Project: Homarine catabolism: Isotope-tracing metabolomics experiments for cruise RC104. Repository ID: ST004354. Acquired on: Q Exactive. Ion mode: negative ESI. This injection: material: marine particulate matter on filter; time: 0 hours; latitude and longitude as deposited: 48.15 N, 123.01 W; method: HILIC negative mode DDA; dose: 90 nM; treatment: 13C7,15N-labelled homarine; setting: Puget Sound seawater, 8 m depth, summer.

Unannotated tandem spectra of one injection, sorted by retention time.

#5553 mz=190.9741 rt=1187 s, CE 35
strong (>30%): 190.974
weak (<5%): 74.993 90.970 132.983 150.958 164.939 172.963

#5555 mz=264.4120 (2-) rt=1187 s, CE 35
strong (>30%): 203.448 215.937 216.438 216.937 224.943 225.443 225.941 237.932 238.433 238.932 250.922 251.422 251.921 259.928 260.428 290.922 308.933
medium (5-30%): 74.993 172.976 203.947 228.926 229.927 238.948 246.936 250.910 260.927 264.412 272.917

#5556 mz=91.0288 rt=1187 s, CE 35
strong (>30%): 91.029
medium (5-30%): 50.002 64.018 74.990
weak (<5%): 59.966 65.013

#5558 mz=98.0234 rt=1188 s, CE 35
strong (>30%): 98.024
weak (<5%): 65.949 66.009 80.013

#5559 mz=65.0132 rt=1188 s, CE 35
strong (>30%): 65.013
weak (<5%): 64.005

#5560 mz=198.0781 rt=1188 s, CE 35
strong (>30%): 74.993 132.983 172.976
medium (5-30%): 130.040 172.051 172.062
weak (<5%): 59.055 63.886 65.013 67.082 75.993 106.040 115.838 131.035 145.040 145.052 154.041 154.959 157.051 173.977 179.988 189.238

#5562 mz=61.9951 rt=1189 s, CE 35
strong (>30%): 61.987 61.995
weak (<5%): 60.992

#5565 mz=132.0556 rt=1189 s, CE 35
strong (>30%): 67.029 91.029 132.056
medium (5-30%): 64.018 65.013 74.993 81.045 105.045
weak (<5%): 50.002 58.029 77.013 90.017 93.000 106.040

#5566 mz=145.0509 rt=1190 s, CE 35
strong (>30%): 118.040 145.051
medium (5-30%): 77.013
weak (<5%): 65.013 91.029 111.992 116.947

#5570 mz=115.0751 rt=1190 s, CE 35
strong (>30%): 74.993 115.075
medium (5-30%): 65.013 71.049 73.040 89.013
weak (<5%): 70.017 71.013 72.981 73.032 79.992 103.993

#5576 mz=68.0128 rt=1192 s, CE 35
strong (>30%): 50.002 68.013
weak (<5%): 65.997

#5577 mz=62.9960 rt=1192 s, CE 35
strong (>30%): 62.996

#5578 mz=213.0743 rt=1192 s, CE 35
strong (>30%): 213.078
medium (5-30%): 63.961 64.969 147.100 149.116
weak (<5%): 65.968 66.965 92.049 93.053 136.043 137.046 141.001 142.004 146.097 148.112 156.012 157.015

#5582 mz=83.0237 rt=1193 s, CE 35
strong (>30%): 83.024
weak (<5%): 65.013 65.997

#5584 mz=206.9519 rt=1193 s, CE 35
strong (>30%): 206.952
medium (5-30%): 132.983
weak (<5%): 74.992 188.942

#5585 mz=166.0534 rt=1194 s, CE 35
strong (>30%): 79.956 166.054
medium (5-30%): 74.993 81.045 97.040 124.051
weak (<5%): 54.999 65.013 79.106 80.964 82.029 82.040 82.927 83.024 84.896 87.978 95.024 95.034 108.056 109.040 119.909 123.055 125.035 125.071 137.067 138.066 139.050 150.008

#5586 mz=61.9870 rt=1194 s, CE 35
strong (>30%): 61.987 61.995
weak (<5%): 60.992

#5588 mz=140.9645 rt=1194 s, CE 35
strong (>30%): 74.993
medium (5-30%): 63.961
weak (<5%): 75.993

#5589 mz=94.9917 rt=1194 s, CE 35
strong (>30%): 76.969 94.992

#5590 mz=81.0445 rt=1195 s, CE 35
strong (>30%): 81.045
medium (5-30%): 65.013
weak (<5%): 64.018

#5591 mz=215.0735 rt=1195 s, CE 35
strong (>30%): 215.074
medium (5-30%): 65.957 66.965 144.000 144.008 147.100 148.961 149.116
weak (<5%): 59.916 64.969 65.013 74.993 92.049 93.053 132.983 138.039 139.042 142.997 147.094 158.008 159.011 171.019 172.003 173.083 174.941 188.082 188.954 192.951

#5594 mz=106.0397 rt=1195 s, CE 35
strong (>30%): 106.040
medium (5-30%): 64.018 65.013
weak (<5%): 79.029

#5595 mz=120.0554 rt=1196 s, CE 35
strong (>30%): 120.056
medium (5-30%): 94.992
weak (<5%): 61.987 65.013 79.029 88.064 93.008 93.984 105.032

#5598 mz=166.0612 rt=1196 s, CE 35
strong (>30%): 79.956
medium (5-30%): 74.993 80.964 81.045 82.040 97.039 124.050 125.035
weak (<5%): 58.029 63.991 65.013 65.997 67.029 109.039 136.052 148.960 163.031 163.971

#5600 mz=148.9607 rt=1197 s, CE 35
strong (>30%): 74.993 148.961
weak (<5%): 75.993 106.040

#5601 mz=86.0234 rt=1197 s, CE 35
strong (>30%): 86.024
medium (5-30%): 66.577 75.778
weak (<5%): 66.666 71.112 72.446 72.470 72.493 75.750

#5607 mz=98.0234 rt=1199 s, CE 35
strong (>30%): 98.024
weak (<5%): 66.008 75.894 80.024

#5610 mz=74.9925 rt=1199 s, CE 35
strong (>30%): 74.993

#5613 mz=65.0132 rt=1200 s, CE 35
strong (>30%): 65.013
weak (<5%): 64.005 64.969

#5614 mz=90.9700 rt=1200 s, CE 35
strong (>30%): 90.970
medium (5-30%): 50.002 74.990
weak (<5%): 59.966 64.018

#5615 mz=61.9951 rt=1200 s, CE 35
strong (>30%): 61.987 61.995
weak (<5%): 60.992

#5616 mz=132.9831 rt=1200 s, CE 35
strong (>30%): 132.983
medium (5-30%): 74.993
weak (<5%): 65.013 67.029 91.029 92.032 93.000 106.040

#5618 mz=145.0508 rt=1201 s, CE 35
strong (>30%): 118.040 145.051
medium (5-30%): 64.018 65.013 77.013
weak (<5%): 54.005 60.917 62.082 72.015 73.040 90.008 91.029 104.024 105.045 127.013

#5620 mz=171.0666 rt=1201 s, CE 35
strong (>30%): 65.013 144.056 171.067
medium (5-30%): 81.045 89.013 105.045 106.040 127.075 129.045 130.040 144.020 148.961
weak (<5%): 55.034 83.028

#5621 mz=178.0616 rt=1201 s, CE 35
strong (>30%): 61.987 63.942 67.029 68.013 81.045 82.040 93.109 106.040 108.056 109.040 110.024 120.042 136.051 137.939 151.050 160.050 163.058 165.100 178.062

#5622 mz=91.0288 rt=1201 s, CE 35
strong (>30%): 91.029
medium (5-30%): 50.002 64.018 74.990
weak (<5%): 51.042 59.966 62.050 64.005

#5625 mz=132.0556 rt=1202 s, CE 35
strong (>30%): 67.029 91.029 105.045 132.056
medium (5-30%): 64.018 65.013 74.993 81.045
weak (<5%): 50.002 58.029 77.013 90.017 93.000 106.040 118.043

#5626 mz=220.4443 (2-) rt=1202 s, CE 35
strong (>30%): 74.993 207.946 233.934
medium (5-30%): 63.425 72.491 79.323 79.632 82.040 123.699 164.039 179.178 185.960 189.103 190.974 194.958 198.949 203.963 207.927 216.953 222.387 224.138 242.940 258.004 288.958 314.880 314.937 346.000 378.875

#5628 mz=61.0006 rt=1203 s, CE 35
strong (>30%): 60.992

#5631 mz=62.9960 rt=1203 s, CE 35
strong (>30%): 62.996
weak (<5%): 60.992

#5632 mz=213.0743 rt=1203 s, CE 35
strong (>30%): 213.078
medium (5-30%): 63.961 64.969 147.100 149.116
weak (<5%): 65.969 66.965 92.049 93.053 136.043 137.046 141.001 142.004 146.096 148.112 156.012 157.015

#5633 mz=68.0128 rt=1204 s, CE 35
strong (>30%): 50.002 68.013
weak (<5%): 65.997

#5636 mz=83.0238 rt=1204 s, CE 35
strong (>30%): 83.024
weak (<5%): 56.000 65.013

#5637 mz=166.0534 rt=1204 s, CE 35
strong (>30%): 79.956 166.054
medium (5-30%): 74.993 81.045 97.040 124.050
weak (<5%): 53.010 65.013 66.064 67.029 75.925 80.964 82.040 109.040 123.055 125.035 139.050

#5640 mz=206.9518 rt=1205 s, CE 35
strong (>30%): 206.952
medium (5-30%): 132.983
weak (<5%): 74.993

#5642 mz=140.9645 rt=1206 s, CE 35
strong (>30%): 74.993
medium (5-30%): 63.961
weak (<5%): 75.993 99.055 140.965

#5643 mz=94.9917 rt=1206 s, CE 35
strong (>30%): 76.969 94.992
weak (<5%): 58.971 68.013

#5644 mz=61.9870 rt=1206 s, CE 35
strong (>30%): 61.987 61.995
weak (<5%): 60.992

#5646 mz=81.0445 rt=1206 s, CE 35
strong (>30%): 81.045
medium (5-30%): 64.018 65.013
weak (<5%): 58.901

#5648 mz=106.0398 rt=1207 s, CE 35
strong (>30%): 106.040
medium (5-30%): 64.018 65.013
weak (<5%): 79.029

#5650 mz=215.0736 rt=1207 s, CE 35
strong (>30%): 215.074
medium (5-30%): 65.957 66.965 144.000 147.100 148.961 149.115
weak (<5%): 65.013 74.993 92.049 93.053 93.976 94.037 132.983 138.039 139.042 142.996 144.008 149.961 151.122 158.007 159.011 171.019 172.003 174.940 188.953 192.951 192.972
